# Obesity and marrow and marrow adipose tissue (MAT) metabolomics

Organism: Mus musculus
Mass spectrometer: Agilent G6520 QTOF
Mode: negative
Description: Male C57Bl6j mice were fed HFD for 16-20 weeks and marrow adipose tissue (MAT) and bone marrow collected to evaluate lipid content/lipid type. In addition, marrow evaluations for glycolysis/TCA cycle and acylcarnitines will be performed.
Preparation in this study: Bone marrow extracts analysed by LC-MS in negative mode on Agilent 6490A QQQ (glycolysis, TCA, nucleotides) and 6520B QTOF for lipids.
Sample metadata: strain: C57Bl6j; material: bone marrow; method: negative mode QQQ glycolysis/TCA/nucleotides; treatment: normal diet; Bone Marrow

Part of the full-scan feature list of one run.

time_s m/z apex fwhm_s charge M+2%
149 335.227 4.2e3 5 - -
149 492.347 2.8e3 9 - -
149 650.467 1.6e3 5 - -
149 596.475 1.4e3 5 - -
149 571.351 1.3e3 5 - -
150 590.450 5.2e3 8 1 -
150 743.516 3.9e3 4 - -
150 761.544 3.7e3 5 - -
150 778.553 2.0e3 9 - -
150 494.346 1.6e3 5 - -
151 506.328 2.4e3 8 - -
151 880.554 1.6e3 4 - -
152 719.492 4.9e3 8 - -
152 488.316 3.9e3 8 - -
152 617.362 3.0e3 9 - -
152 744.532 2.0e3 9 - -
153 669.495 5.0e3 7 1 -
153 504.312 3.5e3 9 - -
153 661.388 1.6e3 7 - -
153 653.381 1.5e3 4 - -
154 395.392 4.4e3 6 - -
154 764.513 4.3e3 7 - -
154 609.351 2.5e3 4 - -
154 808.499 2.1e3 6 - -
154 683.486 1.1e3 8 - -
155 655.479 2.3e3 5 - -
155 439.375 2.0e3 7 - -
155 368.149 1.4e3 6 - -
156 393.375 5.2e3 7 - -
156 498.266 5.1e3 6 - -
156 474.269 1.8e3 6 - -
156 413.340 1.1e3 6 - -
157 391.359 4.5e3 7 1 -
157 426.972 3.4e3 5 - -
157 738.503 2.0e3 5 - -
157 778.461 1.7e3 4 - -
157 718.439 1.6e3 4 - -
157 172.959 1.1e3 16 - -
158 531.308 5.3e3 6 - -
158 269.151 5.1e3 6 - -
158 583.274 4.8e3 8 1 -
158 627.450 4.3e3 7 1 -
158 411.350 3.7e3 5 - -
158 553.283 3.4e3 4 - -
158 250.148 2.7e3 4 - -
158 734.426 2.2e3 4 - -
158 613.434 1.8e3 6 - -
158 522.261 1.5e3 8 - -
158 181.072 1.2e3 11 - -
159 708.420 4.8e3 5 1 25
159 527.397 4.3e3 6 - -
159 183.015 3.3e3 10 - -
159 323.109 2.4e3 5 - -
159 613.324 2.1e3 6 - -
159 389.339 1.9e3 4 - -
159 547.277 1.2e3 4 1 -
160 387.328 4.5e3 8 - -
160 540.276 2.6e3 9 - -
160 351.328 2.6e3 5 - -
160 200.058 2.4e3 29 - -
160 383.145 2.1e3 6 - -
160 351.199 2.0e3 9 - -
160 599.313 1.8e3 5 - -
160 659.349 1.3e3 4 - -
160 432.229 1.2e3 6 - -
160 184.019 1.1e3 9 - -
161 385.313 3.7e3 8 - -
161 410.244 2.0e3 7 - -
161 226.085 1.3e3 16 - -
161 163.063 1.0e3 12 - -
162 369.131 3.4e3 7 - -
162 516.284 1.5e3 14 - -
162 568.280 1.1e3 5 - -
162 929.524 1.0e3 7 - -
162 645.344 1.0e3 5 - -
163 110.035 4.1e3 30 - -
163 176.094 1.3e3 15 - -
163 895.561 1.2e3 10 1 -
163 897.571 1.2e3 11 1 93
164 907.538 4.9e3 10 1 -
164 59.015 4.4e3 28 - -
164 905.523 2.2e3 11 1 -
164 519.246 1.5e3 7 - -
164 535.353 1.4e3 6 - -
164 371.128 1.4e3 7 - -
165 368.265 4.7e3 7 - -
165 324.298 1.5e3 5 - -
165 151.062 1.1e3 12 - -
165 324.182 4.3e3 8 - -
165 867.543 2.6e3 13 1 -
165 485.343 2.3e3 6 - -
165 391.248 2.1e3 6 - -
165 384.270 1.8e3 12 - -
165 471.334 1.7e3 10 1 -
165 585.346 1.6e3 9 - -
165 457.320 1.4e3 8 - -
165 393.258 1.2e3 14 - -
166 310.173 4.4e3 10 - -
166 316.121 1.8e3 21 - -
166 152.045 1.4e3 16 - -
166 879.511 1.2e3 11 1 -
167 571.310 3.0e3 9 1 -
167 354.215 1.5e3 8 - -
167 374.148 1.5e3 8 - -
167 373.174 1.1e3 9 - -
168 372.261 5.1e3 8 - -
168 855.507 4.2e3 11 1 -
168 847.567 3.5e3 15 1 27
168 302.068 1.8e3 19 - -
168 229.051 1.8e3 10 - -
168 447.335 1.6e3 11 - -
168 350.281 1.5e3 6 - -
168 865.562 1.1e3 9 - -
168 573.323 1.1e3 6 - -
169 477.345 4.6e3 9 - -
169 527.342 3.7e3 10 - -
169 191.183 1.8e3 10 - -
169 334.210 1.7e3 5 - -
169 655.528 1.6e3 11 - -
169 354.302 1.5e3 12 - -
169 429.294 1.0e3 8 - -
170 256.062 4.9e3 10 - -
170 300.265 4.5e3 12 - -
170 819.540 3.9e3 12 1 -
170 463.330 2.3e3 10 - -
170 653.517 1.8e3 9 - -
170 374.153 1.8e3 9 - -
170 549.326 1.0e3 7 - -
171 525.327 4.5e3 11 - -
171 526.343 2.6e3 12 - -
171 901.550 2.6e3 12 1 34
171 476.324 1.4e3 6 - -
171 209.084 1.3e3 8 - -
171 899.547 1.2e3 11 - -
172 831.507 3.7e3 9 1 -
172 807.508 3.7e3 9 1 -
172 475.331 3.6e3 10 - -
172 352.288 2.8e3 9 - -
172 809.522 2.2e3 10 - -
172 171.105 2.0e3 17 - -
172 340.288 1.9e3 9 - -
172 407.309 1.5e3 10 - -
173 399.328 3.0e3 7 - -
173 547.310 2.2e3 10 - -
173 538.343 1.7e3 6 - -
173 383.347 1.6e3 11 - -
173 805.492 1.5e3 9 - -
173 917.540 1.5e3 10 - -
173 546.327 1.4e3 8 - -
173 548.321 1.3e3 8 - -
173 515.314 1.3e3 14 - -
174 524.331 4.1e3 11 - -
174 461.315 3.3e3 8 - -
174 399.322 2.4e3 8 - -
174 443.308 1.6e3 10 - -
174 585.489 1.6e3 7 - -
174 727.549 1.3e3 19 - -
174 402.231 1.3e3 9 - -
174 493.323 1.3e3 10 - -
174 776.554 1.3e3 16 - -
174 464.321 1.2e3 15 - -
175 338.214 4.9e3 13 - -
175 766.543 4.3e3 17 1 29
175 523.310 4.1e3 9 - -
175 742.543 2.3e3 19 - -
175 605.420 2.2e3 5 - -
175 764.528 2.1e3 18 - -
175 774.548 1.9e3 21 - -
175 792.545 1.5e3 9 - -
175 740.528 1.4e3 24 - -
175 791.544 1.3e3 19 - -
175 794.542 1.2e3 19 - -
175 411.314 1.1e3 12 - -
176 396.315 4.5e3 9 - -
176 722.516 4.3e3 20 - -
176 449.317 4.3e3 12 1 -
176 375.225 4.1e3 7 - -
176 375.282 3.4e3 6 - -
176 291.221 3.2e3 8 - -
176 522.320 3.0e3 9 - -
176 700.531 2.6e3 15 1 -
176 277.057 2.5e3 28 - -
176 746.516 2.3e3 21 - -
176 419.305 2.2e3 10 - -
176 762.514 2.0e3 21 - -
176 473.314 1.7e3 9 - -
176 792.549 1.5e3 17 - -
176 462.312 1.5e3 8 - -
177 512.317 4.9e3 9 1 -
177 536.321 2.6e3 8 - -
177 312.259 2.5e3 6 - -
177 559.470 2.4e3 7 - -
177 724.531 2.3e3 20 - -
177 738.517 2.0e3 20 1 -
177 467.312 1.9e3 14 - -
177 441.284 1.6e3 9 - -
177 788.527 1.3e3 16 - -
177 368.279 1.2e3 6 - -
178 435.302 4.6e3 8 1 -
178 498.340 4.1e3 10 - -
178 750.548 3.9e3 18 1 -
178 459.299 2.8e3 12 - -
178 765.531 1.4e3 16 - -
178 613.242 1.2e3 6 - -
178 744.556 1.2e3 12 - -
178 775.549 1.2e3 21 - -
179 624.436 2.5e3 9 - -
179 723.519 2.4e3 20 - -
179 790.542 2.1e3 19 - -
179 415.309 1.7e3 8 - -
179 496.307 1.4e3 7 - -
179 465.306 1.4e3 21 - -
179 479.297 1.2e3 9 - -
180 349.210 5.4e3 8 1 -
180 370.300 3.1e3 7 - -
180 567.253 1.9e3 8 - -
181 485.304 3.1e3 9 - -
181 250.190 2.4e3 8 - -
181 401.200 1.9e3 6 - -
181 629.279 1.5e3 7 - -
181 416.329 1.3e3 6 - -
182 134.049 3.8e3 31 - -
182 187.009 3.3e3 6 - -
182 403.206 1.7e3 12 - -
182 224.059 1.6e3 8 - -
183 239.128 3.9e3 10 - -
183 481.267 3.8e3 7 - -
183 447.141 2.0e3 9 - -
183 586.351 1.4e3 12 - -
183 398.219 1.0e3 11 - -
183 487.289 1.0e3 8 - -
184 363.255 5.4e3 26 1 -
184 247.172 4.2e3 11 1 -
184 244.201 2.2e3 12 - -
184 614.297 1.9e3 13 - -
184 576.324 1.2e3 8 - -
184 500.283 1.2e3 15 - -
185 237.188 2.9e3 12 - -
185 377.089 2.8e3 34 - -
185 575.300 1.9e3 5 - -
185 452.280 1.5e3 10 - -
185 524.282 1.5e3 16 - -
185 245.157 1.3e3 7 - -
185 260.075 1.2e3 10 - -
185 470.299 1.1e3 5 - -
186 311.172 5.1e3 7 - -
186 573.289 3.7e3 11 1 -
186 119.035 1.7e3 45 - -
186 399.232 1.6e3 22 - -
186 316.199 1.6e3 13 - -
186 121.031 1.4e3 11 - -
187 241.077 3.3e3 13 - -
187 397.216 3.0e3 18 - -
187 166.031 2.8e3 26 - -
187 182.978 1.9e3 7 - -
187 274.058 1.4e3 17 - -
188 339.244 4.2e3 14 1 -
188 247.043 3.7e3 30 - -
188 371.204 3.2e3 11 - -
188 235.171 2.4e3 8 - -
188 575.307 1.9e3 8 - -
188 211.171 1.9e3 13 - -
188 197.022 1.9e3 9 - -
188 151.062 1.2e3 10 - -
189 630.390 3.4e3 12 1 -
189 272.060 2.5e3 13 - -
190 547.275 3.4e3 12 1 -
190 310.167 2.2e3 10 - -
190 288.041 1.4e3 16 - -
190 696.269 1.3e3 11 - -
190 361.009 1.0e3 6 - -
191 336.229 4.9e3 40 - -
191 226.969 3.1e3 25 - -
191 244.140 3.0e3 14 - -
191 184.976 1.1e3 18 - -
191 517.132 1.1e3 15 - -
192 207.071 4.7e3 125 - -
192 245.046 2.4e3 24 - -
192 411.226 2.4e3 7 1 -
192 431.235 1.6e3 23 - -
192 513.317 1.2e3 19 - -
192 134.896 1.2e3 17 - -
193 217.037 5.3e3 35 - -
193 291.197 5.1e3 20 1 -
193 469.317 2.9e3 10 - -
193 128.071 2.9e3 49 - -
193 195.140 1.8e3 21 - -
193 181.073 1.6e3 39 - -
193 427.318 1.5e3 7 - -
193 621.329 1.2e3 17 - -
194 275.058 4.3e3 33 - -
194 493.150 3.7e3 58 - -
194 495.140 1.8e3 10 - -
194 523.273 1.7e3 11 - -
194 114.033 1.4e3 17 - -
194 321.046 1.1e3 9 - -
194 467.211 1.1e3 15 - -
194 522.271 1.0e3 16 - -
195 395.205 2.9e3 13 - -
195 112.987 2.0e3 9 - -
195 880.518 2.0e3 12 - -
195 588.309 1.5e3 8 - -
195 427.323 1.4e3 7 - -
196 170.077 5.2e3 66 - -
196 185.156 4.0e3 19 - -
196 152.038 3.7e3 11 - -
196 300.096 2.3e3 6 - -
196 221.155 2.2e3 15 - -
196 270.220 1.6e3 6 - -
196 222.131 1.6e3 9 - -
196 882.531 1.5e3 10 - -
196 878.502 1.2e3 10 - -
196 180.062 1.1e3 26 - -
196 421.230 1.1e3 15 - -
197 215.166 3.9e3 21 - -
197 376.225 3.8e3 17 - -
197 347.205 3.1e3 5 - -
197 236.106 1.5e3 16 - -
197 188.041 1.3e3 13 - -
197 318.100 1.1e3 12 - -
198 183.007 5.0e3 7 - -
198 840.573 2.2e3 15 - -
198 221.152 1.9e3 7 - -
198 495.146 1.9e3 59 - -
198 285.247 1.3e3 7 - -
199 818.538 1.7e3 12 1 -
199 863.569 1.3e3 11 - -
199 881.519 1.1e3 11 - -
200 267.202 3.5e3 10 - -
200 219.141 2.2e3 18 - -
200 822.553 2.1e3 9 1 -
200 220.070 1.9e3 61 - -
200 100.004 1.5e3 48 - -
201 213.018 1.3e3 9 - -
201 852.494 1.2e3 12 - -
201 364.260 1.2e3 7 - -
202 365.269 1.8e3 11 1 -
202 917.354 1.5e3 43 - -
202 793.525 1.3e3 15 - -
202 233.122 1.2e3 11 - -
202 625.344 1.0e3 6 - -
203 206.983 3.5e3 34 - -
203 369.189 2.4e3 21 1 -
203 367.161 1.0e3 17 - -
204 821.530 2.4e3 12 - -
204 373.203 1.8e3 13 - -
204 316.201 1.3e3 8 - -
205 916.356 2.2e3 44 - -
205 1144.442 1.7e3 40 1 -
205 487.194 1.1e3 6 - -
206 450.211 4.9e3 27 - -
206 169.124 3.6e3 32 - -
206 794.536 3.5e3 14 1 -
206 241.204 2.6e3 7 - -
206 349.205 2.5e3 37 - -
206 828.491 1.8e3 13 1 -
206 560.276 1.6e3 34 - -
206 198.081 1.2e3 20 - -
206 849.367 1.2e3 12 - -
207 792.526 2.4e3 16 - -
207 647.325 2.1e3 22 1 -
207 766.515 1.8e3 16 1 -
207 222.133 1.7e3 8 - -
207 771.540 1.5e3 18 - -
208 768.523 3.8e3 15 1 -
208 645.309 3.5e3 20 - -
208 804.491 2.1e3 12 - -
208 267.197 2.1e3 4 - -
208 850.542 1.1e3 11 - -
208 488.184 1.0e3 8 - -
209 353.230 3.0e3 8 - -
209 362.242 1.6e3 12 - -
209 268.056 1.2e3 38 - -
210 915.353 4.5e3 43 - -
210 770.538 3.3e3 14 - -
210 689.264 2.5e3 40 - -
210 392.764 1.4e3 15 - -
210 587.342 1.3e3 33 - -
210 266.145 1.2e3 6 - -
210 289.137 1.2e3 9 - -
211 848.547 1.4e3 26 1 -
211 805.493 1.4e3 14 - -
211 443.162 1.1e3 15 - -
211 205.989 1.0e3 34 - -
212 746.535 5.3e3 16 1 -
212 187.134 4.3e3 12 - -
212 780.489 2.8e3 15 1 -
212 167.109 2.6e3 20 - -
212 210.044 1.4e3 13 - -
212 600.535 1.1e3 9 - -
213 643.295 5.5e3 23 1 -
213 586.348 3.7e3 30 - -
213 213.153 2.9e3 23 - -
213 273.138 2.2e3 17 - -
213 824.548 1.9e3 22 1 -
213 726.238 1.2e3 35 - -
213 180.060 1.2e3 13 - -
213 134.041 1.2e3 12 - -
213 800.552 1.1e3 17 - -
214 170.012 3.7e3 59 - -
